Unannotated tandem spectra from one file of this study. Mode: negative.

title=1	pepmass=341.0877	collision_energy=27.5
mass	Abundance
135.044	100
179.034	96
341.087	8

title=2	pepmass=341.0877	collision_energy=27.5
mass	Abundance
179.034	100
135.044	90
89.023	4
59.012	4

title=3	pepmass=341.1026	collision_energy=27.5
mass	Abundance
119.049	100
265.087	83
341.103	78
237.092	62
93.033	53
177.055	52
143.049	39
163.039	38
147.044	16
149.060	16
131.049	16
145.029	14
235.076	14
309.077	12
211.076	11
89.023	10
117.033	10
59.013	10

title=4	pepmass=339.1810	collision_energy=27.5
mass	Abundance
169.123	100
213.113	97
143.070	66
125.060	19
151.112	13
339.183	8
214.116	7
72.992	5
59.012	5
170.126	5
97.065	4

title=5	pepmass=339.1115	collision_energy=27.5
mass	Abundance
96.959	100
277.075	35
339.110	12
79.956	11
279.114	5
59.013	4
132.045	4

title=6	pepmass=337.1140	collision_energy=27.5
mass	Abundance
87.044	100
163.039	93
337.116	66
191.056	48
119.049	43
113.023	26
85.028	19
249.061	18
59.013	17
75.007	15
71.013	11
96.959	10
99.007	8
87.007	6
173.045	6
175.040	6
93.034	5

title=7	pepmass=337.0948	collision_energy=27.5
mass	Abundance
96.959	100
191.055	46
79.956	23
337.096	17
305.070	8
221.048	6
85.028	6
277.075	6
93.033	5

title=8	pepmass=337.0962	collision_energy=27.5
mass	Abundance
96.959	100
277.075	29
337.095	12
191.056	7
79.956	5
173.045	5

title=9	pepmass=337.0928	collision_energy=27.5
mass	Abundance
119.049	100
163.039	68
191.055	28
93.033	11
85.028	8
111.044	5
173.045	5

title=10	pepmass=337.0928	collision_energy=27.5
mass	Abundance
191.055	100
85.028	7
93.033	5

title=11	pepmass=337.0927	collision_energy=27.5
mass	Abundance
191.055	100
173.045	59
93.033	47
119.049	26
163.039	16
85.028	11
67.018	8
87.007	8
111.044	6
337.093	5
71.012	4

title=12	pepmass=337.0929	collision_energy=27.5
mass	Abundance
173.045	100
93.033	29
163.039	22
119.049	21
191.055	14
111.044	7
67.018	6
155.034	5
137.023	5

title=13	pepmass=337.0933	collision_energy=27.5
mass	Abundance
96.959	100
173.045	42
79.956	25
191.055	17
337.096	15
93.033	14
163.039	12
119.049	8
85.028	5

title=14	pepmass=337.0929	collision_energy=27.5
mass	Abundance
191.055	100
85.028	11
93.033	8

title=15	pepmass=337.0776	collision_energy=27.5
mass	Abundance
337.077	100
174.016	28
175.024	16
96.959	14
115.003	13
85.028	13
71.012	13
113.995	12
277.055	12
157.013	9
113.023	9
59.013	9
87.008	9
111.019	8
127.003	8
75.007	6
99.008	5
89.023	4

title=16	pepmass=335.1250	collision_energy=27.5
mass	Abundance
166.050	100
210.040	91
96.959	21
108.044	20
94.065	19
335.124	14
120.044	13
122.024	9
138.055	9
148.040	9
150.055	9
80.049	7
124.076	7
59.012	5
194.046	5
122.060	4

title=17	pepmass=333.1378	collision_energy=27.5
mass	Abundance
102.985	100
58.995	15
120.995	9
96.959	9
163.006	5

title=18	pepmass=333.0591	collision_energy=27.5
mass	Abundance
333.059	100
78.958	89
152.995	74
241.012	33
96.968	17
171.006	8
246.925	5
96.959	4
80.964	4
264.936	4

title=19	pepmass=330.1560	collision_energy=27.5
mass	Abundance
74.023	100
330.156	76
104.034	59
116.034	44
146.045	25
300.145	17
139.112	12
183.102	11
84.044	8
96.959	8
312.144	8
243.124	8
98.024	7
72.008	6
181.122	5
72.044	5
59.012	4

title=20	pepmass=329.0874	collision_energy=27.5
mass	Abundance
125.023	100
97.028	21
59.013	13
69.033	6
167.034	5
126.027	5

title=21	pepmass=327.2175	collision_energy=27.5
mass	Abundance
327.217	100
171.102	25
211.133	20
229.144	14
85.028	9
183.138	5
97.065	5
291.197	3
221.118	3
57.033	3
69.033	3
137.096	3
127.112	2
185.118	2
239.129	2
193.123	1
209.119	1
212.137	1

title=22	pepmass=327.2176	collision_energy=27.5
mass	Abundance
327.218	100
201.112	58
213.113	35
113.096	15
171.102	15
309.207	12
125.096	9
127.112	8
291.195	6
57.033	6
59.013	5
197.118	5
155.107	4
137.096	4
185.118	3
165.091	3
202.116	3
151.112	3

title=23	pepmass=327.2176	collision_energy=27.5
mass	Abundance
327.217	100
171.102	24
211.133	18
85.028	12
229.144	10
183.138	5
97.065	5
57.033	4
221.117	3
291.197	3
127.112	3
137.096	3
69.033	2
239.129	2
125.096	2
209.118	2
309.207	2
97.028	1

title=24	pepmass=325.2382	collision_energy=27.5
mass	Abundance
325.238	100
195.138	34
293.212	27
197.027	25
183.011	13
59.012	7
177.128	7
139.112	5
310.214	5
125.096	4
211.134	3
230.025	3
307.226	3
309.207	3
249.221	3
163.112	3
307.192	2
275.201	2

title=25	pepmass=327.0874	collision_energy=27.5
mass	Abundance
327.087	100
119.049	44
163.039	43
93.033	20
283.098	18
265.087	16
143.049	16
237.092	8
211.076	5
96.992	5
309.078	4
70.034	4
131.049	4
133.028	3
235.076	3
239.108	3
117.033	2
145.028	2

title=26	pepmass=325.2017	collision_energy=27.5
mass	Abundance
307.192	100
209.118	43
125.096	40
137.096	21
155.107	10
59.013	9
308.195	6
97.065	6
289.181	5
80.025	5
281.212	5
183.012	4

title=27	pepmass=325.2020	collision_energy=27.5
mass	Abundance
307.191	100
209.118	83
325.202	50
185.118	21
127.076	20
171.102	19
197.117	19
153.091	18
289.180	12
238.120	8
125.096	7
71.012	7
308.195	7
155.106	7
83.049	6
99.080	5
163.112	5
97.064	5

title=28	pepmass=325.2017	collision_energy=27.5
mass	Abundance
201.112	100
171.102	100
325.202	97
185.118	67
111.080	60
197.118	49
213.113	34
59.013	32
123.080	26
289.181	17
167.107	17
155.107	16
135.081	15
71.012	15
127.112	15
245.191	13
307.190	13
183.102	12

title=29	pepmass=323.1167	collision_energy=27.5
mass	Abundance
96.959	100
323.117	81

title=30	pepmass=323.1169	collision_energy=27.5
mass	Abundance
96.959	100
323.117	77

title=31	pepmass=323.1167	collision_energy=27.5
mass	Abundance
96.959	100
323.117	65

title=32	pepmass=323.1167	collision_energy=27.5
mass	Abundance
96.959	100
323.117	54

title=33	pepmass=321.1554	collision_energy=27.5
mass	Abundance
59.013	100
96.959	74
71.013	4

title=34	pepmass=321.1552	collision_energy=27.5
mass	Abundance
59.013	100
96.959	27
98.955	8
71.013	6
89.023	4

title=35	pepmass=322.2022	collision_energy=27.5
mass	Abundance
130.086	100
322.202	33
128.107	8

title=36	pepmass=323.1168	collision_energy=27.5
mass	Abundance
96.959	100
323.117	53

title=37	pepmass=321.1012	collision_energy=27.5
mass	Abundance
96.959	100
321.101	23
303.091	8

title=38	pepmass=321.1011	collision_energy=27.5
mass	Abundance
96.959	100
321.101	35

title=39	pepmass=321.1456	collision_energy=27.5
mass	Abundance
136.076	100
184.061	58
122.060	42
112.039	23
124.039	22
59.013	21
303.135	19
168.066	19
140.071	17
96.959	17
78.958	11
124.076	9
180.066	9
71.012	6
121.052	5
171.005	5

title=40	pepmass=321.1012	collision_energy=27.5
mass	Abundance
96.959	100
321.101	41

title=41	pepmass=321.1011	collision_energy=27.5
mass	Abundance
96.959	100
321.101	21
241.144	12

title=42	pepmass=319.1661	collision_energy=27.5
mass	Abundance
319.166	100
129.102	87
164.071	73
171.113	63
233.165	41
147.044	32
91.054	13
154.086	13
58.028	11
96.959	10
275.176	6
72.008	5
153.103	4
112.076	4

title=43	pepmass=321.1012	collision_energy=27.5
mass	Abundance
96.959	100
321.101	6

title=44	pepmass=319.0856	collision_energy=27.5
mass	Abundance
96.959	100
319.085	21
239.128	17
57.033	9
195.138	6

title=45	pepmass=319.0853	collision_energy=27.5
mass	Abundance
96.959	100
319.086	30
239.129	7
79.956	7

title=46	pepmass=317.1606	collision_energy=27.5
mass	Abundance
155.107	100
199.097	63
317.161	25
137.096	7
156.110	4
199.133	4

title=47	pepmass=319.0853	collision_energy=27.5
mass	Abundance
96.959	100
319.086	27

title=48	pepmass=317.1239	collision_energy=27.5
mass	Abundance
155.107	100
199.097	47
317.124	8
137.096	7
156.110	4

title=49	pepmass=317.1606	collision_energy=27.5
mass	Abundance
317.161	100
225.113	100
199.133	89
243.124	49
96.959	38
207.102	34
181.123	23
99.008	18
155.107	15
199.097	9
163.112	8
59.013	8
79.956	7
125.096	7
273.124	6
71.013	6
226.117	6
71.049	4

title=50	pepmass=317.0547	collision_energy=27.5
mass	Abundance
317.055	100
80.964	41
225.007	10
94.980	9
164.985	6
79.956	5
218.893	5
71.013	5
138.936	4
152.985	4
134.975	3
148.991	3
78.985	3
236.903	3
106.980	2
96.959	2
136.939	2
122.975	2

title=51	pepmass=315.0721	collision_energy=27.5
mass	Abundance
108.021	100
152.011	56
315.072	47
109.028	35
153.018	31

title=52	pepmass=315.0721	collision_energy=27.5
mass	Abundance
108.021	100
152.011	71
315.072	64
109.028	39
153.018	37

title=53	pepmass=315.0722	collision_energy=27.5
mass	Abundance
108.021	100
315.072	86
152.011	64
153.018	35
109.028	30

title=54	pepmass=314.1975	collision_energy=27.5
mass	Abundance
115.075	100
314.197	41
101.023	23
156.102	13
158.118	12
96.959	10
111.080	9

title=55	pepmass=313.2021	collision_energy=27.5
mass	Abundance
59.013	100
89.023	5

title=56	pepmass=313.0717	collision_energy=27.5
mass	Abundance
121.028	100
313.072	12
225.055	7
181.065	5

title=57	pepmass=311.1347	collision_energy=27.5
mass	Abundance
59.012	100
251.113	18
101.023	9
71.012	9
161.045	6

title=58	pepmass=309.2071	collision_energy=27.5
mass	Abundance
291.197	100
209.118	51
309.207	35
165.128	18
247.206	15
139.112	14
125.096	12
83.013	8
292.200	8
163.112	7
193.159	5
97.065	5
83.049	5
167.107	5
265.218	5
123.081	4
273.187	4

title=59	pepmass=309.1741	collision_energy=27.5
mass	Abundance
309.174	100
96.959	88
79.956	10

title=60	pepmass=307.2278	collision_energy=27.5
mass	Abundance
307.228	100
70.544	2
70.539	1
76.997	1
59.012	1

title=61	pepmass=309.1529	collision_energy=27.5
mass	Abundance
180.042	100
148.052	60
179.016	8
265.217	8
309.154	5

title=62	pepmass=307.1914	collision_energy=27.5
mass	Abundance
289.181	100
307.191	53
245.191	49
209.118	34
185.117	24
191.143	24
125.096	21
163.112	19
137.096	15
123.044	12
225.113	11
97.065	10
207.102	10
290.183	9
97.028	8
83.013	8
81.033	7
57.033	7

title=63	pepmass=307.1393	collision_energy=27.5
mass	Abundance
98.955	100
96.959	33
98.963	17

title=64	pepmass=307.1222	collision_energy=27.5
mass	Abundance
74.990	100
136.990	66
98.955	10
96.959	7

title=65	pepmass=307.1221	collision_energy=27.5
mass	Abundance
74.990	100
136.990	62

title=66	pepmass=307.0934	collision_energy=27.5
mass	Abundance
100.039	100
115.050	76
144.029	42
235.108	41
72.044	28
134.036	24
87.055	18
245.092	17
88.039	17
96.959	15
176.071	14
91.054	10
263.103	10
201.102	9
135.044	7
147.044	5
99.055	5
178.026	5

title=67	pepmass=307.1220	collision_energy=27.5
mass	Abundance
96.959	100
307.123	37
98.955	14
119.049	8
163.039	7

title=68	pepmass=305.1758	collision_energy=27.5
mass	Abundance
305.176	100
287.165	67
71.049	27
135.081	16
59.013	16
109.065	13
165.091	12
189.128	12
243.176	12
95.049	11
249.149	9
205.159	6
141.016	6
288.169	5
233.119	5
81.033	5
185.117	5
96.959	4

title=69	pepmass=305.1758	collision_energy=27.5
mass	Abundance
305.176	100
287.165	82
71.049	42
95.049	19
109.065	16
165.091	15
189.128	14
59.013	14
249.149	13
243.175	11
205.159	9
233.118	8
288.169	6
121.065	5
141.016	5
147.080	3
161.060	3
96.959	3

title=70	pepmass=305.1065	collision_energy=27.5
mass	Abundance
96.959	100
305.106	40

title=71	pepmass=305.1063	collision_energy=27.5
mass	Abundance
96.959	100
305.106	40

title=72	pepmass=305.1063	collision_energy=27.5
mass	Abundance
96.959	100
305.106	32

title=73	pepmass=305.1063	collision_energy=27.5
mass	Abundance
96.959	100
305.106	15

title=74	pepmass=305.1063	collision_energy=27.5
mass	Abundance
96.959	100
305.106	64

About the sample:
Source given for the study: Vachellia farnesiana
Mass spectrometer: Q Exactive
Data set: Reference metabolome of Vachellia farnesiana, several tissues, redundant spectra removed
